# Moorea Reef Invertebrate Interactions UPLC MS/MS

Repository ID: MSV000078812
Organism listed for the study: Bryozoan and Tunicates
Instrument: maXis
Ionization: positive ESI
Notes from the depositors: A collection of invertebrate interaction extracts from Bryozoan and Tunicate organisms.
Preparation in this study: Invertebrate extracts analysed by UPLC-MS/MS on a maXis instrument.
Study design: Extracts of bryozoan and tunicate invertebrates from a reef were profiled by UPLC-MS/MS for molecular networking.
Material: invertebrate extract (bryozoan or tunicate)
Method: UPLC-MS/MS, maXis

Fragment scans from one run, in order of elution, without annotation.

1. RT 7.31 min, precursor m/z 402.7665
104.107:17, 163.017:6, 184.073:29, 236.116:7, 245.193:7, 277.194:6, 298.177:8, 341.178:100, 342.186:21, 343.195:16, 360.194:9, 361.197:9, 400.318:8, 401.265:20

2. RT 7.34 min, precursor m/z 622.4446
109.102:11, 121.108:12, 142.155:11, 149.131:13, 259.190:100, 279.268:13, 280.226:13, 284.289:13, 328.190:11, 348.247:12, 364.262:27, 365.259:16, 380.034:13, 425.332:11

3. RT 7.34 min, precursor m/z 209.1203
96.995:63, 97.989:90, 98.972:65, 121.991:69, 123.048:100, 124.995:65, 156.071:73, 185.127:89, 186.934:55, 191.943:87, 197.050:73, 200.080:85, 202.993:66, 207.023:73

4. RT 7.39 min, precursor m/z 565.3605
149.096:9, 149.133:8, 169.062:8, 219.188:8, 274.736:8, 281.235:8, 341.185:9, 347.205:8, 430.925:9, 464.350:12, 510.042:8, 547.342:13, 563.488:14, 565.360:100

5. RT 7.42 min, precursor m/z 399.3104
109.102:16, 124.996:22, 142.958:17, 161.029:19, 177.164:16, 221.132:15, 240.917:17, 269.167:25, 310.095:18, 341.177:44, 342.177:25, 359.190:35, 377.197:16, 399.305:100

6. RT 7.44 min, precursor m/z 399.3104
104.111:44, 184.076:37, 185.141:37, 193.108:44, 223.053:31, 228.132:39, 241.072:31, 252.153:31, 258.285:51, 300.014:31, 311.284:44, 331.220:49, 341.177:80, 399.310:100

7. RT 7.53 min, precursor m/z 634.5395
105.083:7, 179.085:7, 257.177:9, 259.169:10, 287.241:7, 298.792:7, 304.258:37, 305.262:30, 353.263:100, 354.271:36, 573.394:7, 581.232:9, 583.415:7, 606.874:7

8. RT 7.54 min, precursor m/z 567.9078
211.144:16, 234.124:16, 341.177:23, 350.253:17, 378.759:16, 402.758:100, 403.264:23, 403.773:36, 428.274:17, 437.257:19, 464.346:28, 527.226:18, 565.360:95, 566.370:46

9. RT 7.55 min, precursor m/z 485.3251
116.055:80, 121.011:52, 160.064:48, 177.129:54, 201.206:52, 231.070:49, 267.173:56, 354.851:51, 380.297:53, 421.207:51, 427.229:57, 482.415:100, 483.302:66, 483.340:58

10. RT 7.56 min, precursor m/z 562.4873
55.008:20, 131.000:17, 134.098:18, 219.173:39, 252.149:16, 284.292:95, 284.320:24, 285.290:24, 304.261:30, 330.984:20, 341.227:17, 382.134:16, 402.761:18, 562.481:100

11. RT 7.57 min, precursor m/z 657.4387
102.069:22, 171.116:25, 173.102:45, 267.123:75, 289.091:23, 323.188:100, 324.184:30, 353.263:34, 374.305:34, 415.175:25, 433.183:68, 471.236:42, 527.302:65, 655.422:23

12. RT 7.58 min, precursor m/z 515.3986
112.024:18, 186.089:20, 203.126:18, 337.745:19, 339.220:20, 348.191:41, 348.687:60, 349.198:20, 350.254:100, 350.763:87, 351.268:20, 359.765:23, 396.283:27, 479.240:18
